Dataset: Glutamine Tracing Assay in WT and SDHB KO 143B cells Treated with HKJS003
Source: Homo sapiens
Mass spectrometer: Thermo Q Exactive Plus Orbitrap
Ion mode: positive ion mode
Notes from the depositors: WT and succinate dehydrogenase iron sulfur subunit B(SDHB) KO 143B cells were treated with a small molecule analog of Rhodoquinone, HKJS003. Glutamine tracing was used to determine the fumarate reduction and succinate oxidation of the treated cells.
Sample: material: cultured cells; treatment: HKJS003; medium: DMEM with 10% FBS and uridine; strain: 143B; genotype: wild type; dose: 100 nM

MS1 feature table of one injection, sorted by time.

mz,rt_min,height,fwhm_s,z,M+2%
346.047,8.60,4.9e5,17,-,-
100.022,8.60,4.6e5,11,-,-
620.192,8.60,4.5e5,11,-,-
86.061,8.60,4.1e5,13,-,-
621.190,8.60,3.7e5,11,1,-
76.040,8.60,3.4e5,6,-,-
626.206,8.60,3.3e5,11,-,-
311.084,8.60,3.2e5,11,-,-
157.074,8.60,2.8e5,23,-,-
333.083,8.60,2.2e5,14,-,-
615.175,8.60,1.6e5,10,1,-
519.180,8.60,1.6e5,7,-,-
276.156,8.60,1.5e5,9,-,-
525.194,8.60,1.3e5,10,-,-
131.118,8.60,1.3e5,13,-,-
108.084,8.60,1.2e5,7,-,-
146.046,8.60,1.1e5,10,-,-
157.989,8.60,1.1e5,21,-,-
338.083,8.60,1.0e5,9,-,-
291.065,8.60,1.0e5,10,-,-
155.094,8.60,9.7e4,6,-,-
180.045,8.60,9.2e4,7,-,-
245.059,8.60,8.1e4,9,-,-
136.022,8.60,7.5e4,7,-,-
144.982,8.62,5.2e5,28,-,-
162.022,8.62,4.1e5,11,-,-
625.209,8.62,3.9e5,11,-,-
87.045,8.62,3.7e5,10,-,-
238.076,8.62,3.7e5,11,-,-
132.056,8.62,3.2e5,7,-,-
76.022,8.62,2.5e5,13,-,-
233.059,8.62,2.5e5,11,-,-
524.196,8.62,2.0e5,13,-,-
643.172,8.62,1.6e5,13,-,-
76.021,8.62,1.4e5,7,-,-
296.082,8.62,1.2e5,10,-,-
121.088,8.62,1.1e5,13,-,-
78.276,8.62,1.0e5,10,-,-
89.108,8.62,9.5e4,13,-,-
171.096,8.62,8.5e4,9,-,-
239.073,8.64,2.5e5,9,-,-
80.050,8.64,2.5e5,21,-,-
242.077,8.64,2.0e5,10,-,-
249.073,8.64,1.5e5,10,-,-
181.044,8.64,1.2e5,7,-,-
91.030,8.64,1.1e5,17,-,-
73.085,8.64,9.3e4,14,-,-
155.118,8.64,8.5e4,9,-,-
126.092,8.64,7.7e4,11,-,-
352.061,8.67,4.4e5,17,-,-
214.091,8.67,4.1e5,35,-,-
101.060,8.67,3.3e5,10,-,-
172.074,8.67,3.0e5,14,-,-
107.047,8.67,2.9e5,14,-,-
88.040,8.67,2.6e5,8,-,-
174.087,8.67,2.0e5,11,-,-
167.155,8.67,1.7e5,26,-,-
85.029,8.67,1.5e5,8,-,-
190.108,8.67,1.3e5,10,-,-
116.017,8.67,1.2e5,10,-,-
301.187,8.67,1.1e5,17,-,-
118.066,8.67,9.5e4,16,-,-
105.065,8.69,3.3e5,8,-,-
333.177,8.69,2.9e5,7,-,-
298.097,8.69,2.1e5,11,-,-
252.108,8.69,1.2e5,10,-,-
122.072,8.69,1.2e5,16,-,-
198.053,8.71,5.1e5,8,-,-
137.071,8.71,4.2e5,11,-,-
238.045,8.71,4.0e5,8,-,-
105.059,8.71,3.7e5,14,-,-
340.028,8.71,2.0e5,6,-,-
175.084,8.71,1.6e5,13,-,-
172.116,8.71,1.5e5,21,-,-
391.194,8.71,1.4e5,8,-,-
182.081,8.71,1.1e5,17,-,-
250.093,8.74,4.5e5,11,-,-
129.085,8.74,4.1e5,7,-,-
519.154,8.74,3.3e5,8,-,-
82.052,8.74,2.2e5,11,-,-
179.126,8.74,2.2e5,20,-,-
175.090,8.74,2.0e5,20,-,-
200.184,8.74,1.8e5,21,-,-
194.104,8.74,1.6e5,8,-,-
399.130,8.76,4.9e5,10,-,-
496.174,8.76,3.4e5,8,-,-
403.133,8.76,3.3e5,13,-,-
513.139,8.76,2.7e5,6,-,-
491.157,8.76,2.2e5,8,-,-
264.047,8.78,2.9e5,14,-,-
421.111,8.78,2.1e5,7,-,-
133.105,8.78,1.7e5,18,-,-
153.090,8.78,1.4e5,6,-,-
113.071,8.81,2.1e5,21,-,-
153.102,8.81,1.7e5,17,-,-
71.073,8.81,9.1e4,10,-,-
339.108,8.83,4.5e5,13,-,-
428.109,8.83,4.5e5,17,-,-
91.784,8.83,2.9e5,14,-,-
152.071,8.83,1.8e5,16,-,-
